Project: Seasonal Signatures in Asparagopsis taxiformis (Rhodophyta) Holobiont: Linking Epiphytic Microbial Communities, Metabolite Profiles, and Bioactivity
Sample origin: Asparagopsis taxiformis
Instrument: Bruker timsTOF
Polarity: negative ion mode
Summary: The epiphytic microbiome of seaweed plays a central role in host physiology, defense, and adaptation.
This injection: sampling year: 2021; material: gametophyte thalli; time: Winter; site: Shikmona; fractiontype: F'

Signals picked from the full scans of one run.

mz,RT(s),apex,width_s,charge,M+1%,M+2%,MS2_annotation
326.9067,377,1.1e4,15,-,-,-,
292.1922,377,7.9e3,6,-,-,-,
324.9085,377,5.4e3,17,-,-,-,
696.6020,379,2.4e4,8,1,36,100,
700.5986,379,1.2e4,10,1,21,25,
636.4974,379,9.0e3,6,-,-,-,
634.4993,379,7.3e3,6,-,-,-,
638.4958,379,6.2e3,6,-,-,-,
760.5154,381,1.2e4,7,1,29,74,
294.9041,381,8.9e3,136,-,-,-,
758.5169,381,7.5e3,8,1,56,-,
223.0284,381,5.8e3,7,-,-,-,
188.9395,383,2.0e4,166,-,-,-,
334.8966,383,1.0e4,131,-,-,-,
400.8682,383,6.9e3,67,-,-,-,
228.9320,384,1.2e4,154,-,-,-,
206.9501,385,1.0e4,153,-,-,-,
666.5086,386,5.1e3,7,-,-,-,
223.1343,388,6.6e4,6,1,14,-,C13H19O3-
674.5170,388,2.9e4,8,1,10,77,
672.5189,388,2.3e4,9,1,10,-,
622.5655,388,1.0e4,6,1,33,79,
620.5678,388,4.8e3,6,1,60,-,
626.5618,388,4.7e3,7,-,-,-,
195.1391,388,4.4e3,5,-,-,-,
670.5206,389,9.7e3,9,-,-,-,
678.5123,389,9.7e3,8,-,-,-,
579.6546,390,1.8e4,6,1,14,74,
577.6565,390,1.2e4,6,1,18,-,
457.9467,393,2.3e4,15,1,18,57,
455.9489,393,1.2e4,15,1,18,-,
475.9575,393,8.0e3,16,-,-,-,
185.1912,397,3.0e4,6,1,15,-,
776.5107,397,2.3e4,9,1,29,73,
183.1757,397,2.1e4,6,-,-,-,
257.1764,397,1.6e4,6,-,-,-,C14H25O4-
774.5129,397,1.6e4,9,1,43,-,
203.2019,397,9.0e3,6,-,-,-,
780.5071,397,6.4e3,7,-,-,-,
772.5147,397,6.2e3,9,1,71,-,
297.1688,397,6.1e3,5,-,-,-,
445.1872,399,3.9e4,8,1,25,-,
456.6940,399,1.0e4,6,-,-,-,
544.9669,399,9.9e3,6,-,-,-,
265.1089,399,8.8e3,9,-,-,-,
454.6959,399,7.0e3,6,-,-,-,
771.3394,399,7.0e3,6,-,-,-,
458.6924,399,6.9e3,6,-,-,-,
145.0508,399,4.7e3,6,-,-,-,
425.1578,399,4.4e3,6,-,-,-,
822.4990,400,8.7e3,9,1,39,102,
328.9222,400,6.1e3,18,-,-,-,
820.5014,400,4.6e3,10,1,75,-,
265.1481,402,1.0e4,7,-,-,-,
838.4258,402,8.0e3,7,1,33,88,
836.4284,402,4.9e3,8,1,54,-,
842.4224,402,4.6e3,7,-,-,-,
291.2002,407,8.0e3,11,-,-,-,
211.1342,408,6.4e4,7,1,12,-,C12H19O3-
167.1442,408,1.9e4,7,-,-,-,
154.0637,408,1.1e4,7,-,-,-,
395.2438,410,5.1e3,7,-,-,-,
116.9285,411,6.7e4,130,-,-,-,
522.7400,411,1.1e4,9,-,-,-,
606.6623,411,9.2e3,10,-,-,-,
229.2174,411,7.0e3,7,-,-,-,
610.6585,411,5.1e3,8,-,-,-,
604.6646,411,5.1e3,10,-,-,-,
526.7361,412,5.8e4,9,1,12,63,
524.7382,412,3.9e4,9,1,12,-,
530.7326,412,1.0e4,9,-,-,-,
608.6604,412,9.7e3,9,-,-,-,
562.7128,412,6.4e3,9,-,-,-,
444.8116,412,5.3e3,9,-,-,-,
301.2026,412,5.2e3,8,-,-,-,
564.7107,412,5.2e3,10,-,-,-,
654.6493,412,4.8e3,9,-,-,-,
446.8100,412,4.7e3,9,-,-,-,
498.8050,413,8.9e3,7,-,-,-,
117.9287,413,8.3e3,69,-,-,-,
433.2599,413,6.7e3,8,1,29,-,
594.9642,413,4.6e3,6,-,-,-,
496.8069,415,8.3e3,7,-,-,-,
902.4064,415,4.7e3,8,-,-,-,
268.9472,416,1.3e4,6,-,-,-,
311.1689,416,1.2e4,10,1,22,-,
538.5819,418,1.4e4,6,-,-,-,
540.5793,418,1.4e4,6,-,-,-,
300.8367,418,7.2e3,6,-,-,-,
536.5833,418,7.2e3,6,-,-,-,
542.5772,418,6.8e3,6,-,-,-,
309.1742,419,5.8e3,6,-,-,-,
273.2437,419,4.9e3,6,-,-,-,
199.1703,422,7.2e4,7,1,12,-,
305.2156,422,4.8e3,13,-,-,-,
213.2225,429,1.6e4,7,-,-,-,
211.2069,429,7.4e3,7,-,-,-,
285.2076,429,7.4e3,7,-,-,-,
231.2329,429,5.6e3,4,-,-,-,
618.4906,431,3.0e4,7,-,-,-,
616.4926,431,2.6e4,7,-,-,-,
620.4884,431,2.4e4,7,-,-,-,
380.7451,431,2.3e4,7,-,-,-,
378.7470,431,2.3e4,7,-,-,-,
325.1848,431,1.7e4,10,1,20,-,
614.4943,431,9.6e3,7,-,-,-,
622.4863,431,9.4e3,7,-,-,-,
382.7428,431,9.0e3,7,-,-,-,
376.7488,431,8.5e3,7,-,-,-,
235.1341,431,7.8e3,8,-,-,-,
692.5253,431,4.4e3,7,-,-,-,
343.1917,435,3.5e4,6,1,23,-,
293.1784,435,8.1e3,8,-,-,-,
421.2266,436,4.1e4,7,1,24,7,
257.2494,443,4.4e3,5,-,-,-,
339.2005,447,2.2e4,9,1,24,-,
213.1863,450,5.2e3,8,-,-,-,
337.2058,452,4.8e3,5,-,-,-,
284.2232,454,2.1e4,7,1,19,-,C16H30NO3-
473.2823,461,1.5e4,5,1,33,-,
315.1965,462,6.3e3,6,-,-,-,
241.2538,463,5.7e3,4,-,-,-,
639.8560,463,5.3e3,7,-,-,-,
299.2019,465,3.5e4,7,1,20,-,
281.2489,467,1.5e4,7,1,19,-,
233.1548,472,7.5e4,6,1,15,-,
239.2019,472,1.0e4,7,-,-,-,
255.2332,473,6.7e4,10,1,16,-,
433.2593,473,8.2e3,8,1,30,-,
590.6673,476,1.7e4,7,1,14,109,
588.6691,476,9.7e3,7,-,-,-,
594.6633,476,9.0e3,7,-,-,-,
273.1501,476,4.4e3,5,-,-,-,
611.0971,478,8.2e3,5,-,-,-,
227.2019,479,1.9e5,7,1,14,1,
638.5135,481,1.3e4,6,-,-,-,
640.5112,481,1.0e4,6,-,-,-,
636.5154,481,9.8e3,6,-,-,-,
580.9235,481,5.1e3,6,-,-,-,
533.1541,482,6.3e3,11,-,-,-,
627.2969,484,2.3e4,7,1,43,11,
567.2757,484,8.9e3,7,1,41,-,
277.2177,484,4.9e3,11,-,-,-,
250.1453,487,1.4e4,6,1,16,-,
548.9684,488,8.6e3,7,-,-,-,
550.9664,488,7.3e3,7,1,21,33,
504.9423,489,2.9e4,9,1,17,101,
502.9444,489,1.1e4,8,1,19,-,
508.9385,489,9.6e3,9,1,24,-,
489.1828,491,6.5e3,10,1,28,28,
487.1849,492,5.6e3,9,-,-,-,
329.2128,495,1.3e4,5,-,-,-,
269.2853,495,1.3e4,5,-,-,-,
341.2701,495,5.4e3,5,-,-,-,
666.0599,495,4.4e3,7,-,-,-,
205.1599,496,2.7e5,7,1,16,-,
722.5713,496,8.4e3,7,-,-,-,
724.5694,496,5.6e3,7,-,-,-,
660.6551,496,5.5e3,7,-,-,-,
720.5725,496,5.4e3,7,-,-,-,
658.6577,496,4.5e3,7,-,-,-,
281.2492,498,1.8e4,14,1,19,-,
253.2176,499,1.7e5,7,1,17,-,
312.2545,501,1.1e4,6,-,-,-,C18H34NO3-
291.1969,502,2.6e4,6,-,-,-,
435.2752,502,5.9e3,7,-,-,-,
126.9051,504,2.9e5,14,-,-,-,
535.1695,504,3.0e4,8,1,21,30,
499.1929,504,8.4e3,8,1,25,-,
559.2144,504,6.2e3,8,1,29,-,
241.2174,509,1.4e5,7,1,16,2,
327.0790,509,4.8e3,6,-,-,-,
279.2333,512,8.1e4,8,1,19,-,
301.2174,512,5.2e4,13,1,24,-,
353.3062,512,3.7e4,8,1,23,-,
429.2473,512,5.4e3,77,1,35,-,
329.2123,517,9.8e3,8,-,-,-,
336.3271,517,6.5e3,5,-,-,-,
408.3115,517,4.5e3,7,-,-,-,
373.0668,518,1.6e4,7,-,-,-,
532.9729,520,1.1e4,11,1,22,101,
361.1019,520,4.4e3,9,-,-,-,
305.1976,524,8.4e4,27,1,22,8,
439.3064,524,1.5e4,11,1,24,-,
484.3059,524,7.1e3,6,-,-,-,
351.2026,524,6.7e3,14,-,-,-,
267.2330,526,3.5e4,11,1,17,-,
352.3220,526,2.1e4,7,-,-,-,
351.2905,526,2.0e4,9,1,27,-,
412.3430,526,1.6e4,11,-,-,-,
465.2240,528,4.6e3,55,-,-,-,
428.3386,529,8.2e3,8,-,-,-,
350.3066,529,7.5e3,15,-,-,-,
233.1914,531,3.0e4,5,1,16,-,
413.2910,531,7.8e3,10,1,27,-,
554.8038,531,7.7e3,5,-,-,-,
534.3024,531,6.2e3,5,-,-,-,
552.8062,531,5.8e3,5,-,-,-,
556.8015,531,5.0e3,5,-,-,-,
467.2308,533,6.1e3,69,-,-,-,
